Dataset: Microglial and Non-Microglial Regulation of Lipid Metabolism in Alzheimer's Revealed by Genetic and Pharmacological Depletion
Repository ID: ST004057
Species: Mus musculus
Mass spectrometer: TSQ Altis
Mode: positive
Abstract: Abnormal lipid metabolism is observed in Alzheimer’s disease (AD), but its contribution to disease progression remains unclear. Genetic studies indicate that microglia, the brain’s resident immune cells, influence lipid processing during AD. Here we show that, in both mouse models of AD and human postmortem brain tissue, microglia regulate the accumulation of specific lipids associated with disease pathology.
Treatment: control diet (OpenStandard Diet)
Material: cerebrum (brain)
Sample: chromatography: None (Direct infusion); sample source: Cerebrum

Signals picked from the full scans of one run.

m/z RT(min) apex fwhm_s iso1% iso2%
919.7 5.64 2.4e5 65 - -
637.1 5.64 2.3e5 18 - -
974.4 5.64 2.2e5 30 - -
958.8 5.64 2.2e5 29 - -
959.7 5.64 2.2e5 16 - -
994.3 5.64 2.1e5 38 - -
987.8 5.64 2.1e5 25 - -
666.9 5.64 2.0e5 10 - -
921.1 5.64 1.9e5 33 - -
651.4 5.65 3.2e5 36 - -
853.6 5.65 2.9e5 343 - -
912.8 5.65 2.8e5 41 - -
969.8 5.65 2.8e5 38 - -
877.5 5.65 2.6e5 42 - -
637.4 5.65 2.5e5 27 - -
917.8 5.65 2.4e5 22 - -
967.8 5.65 2.4e5 31 - -
954.4 5.65 2.1e5 10 - -
924.2 5.65 2.1e5 19 - -
868.3 5.65 2.0e5 8 - -
717.6 5.66 5.0e5 83 55 -
912.8 5.66 2.9e5 28 - -
890.1 5.66 2.8e5 11 - -
628.5 5.66 2.4e5 29 - -
689.2 5.66 2.4e5 12 - -
937.0 5.66 2.2e5 3 - -
948.9 5.66 2.2e5 18 - -
947.8 5.66 2.0e5 38 - -
935.4 5.66 2.0e5 37 - -
827.6 5.68 3.9e5 51 - -
676.0 5.68 2.7e5 23 - -
955.9 5.68 2.3e5 17 - -
906.2 5.68 2.3e5 12 - -
930.5 5.68 2.2e5 6 - -
639.6 5.68 2.0e5 5 - -
699.6 5.69 3.4e5 18 - -
911.8 5.69 2.8e5 22 - -
823.4 5.69 2.5e5 6 - -
960.8 5.69 2.3e5 47 - -
678.4 5.69 2.1e5 10 - -
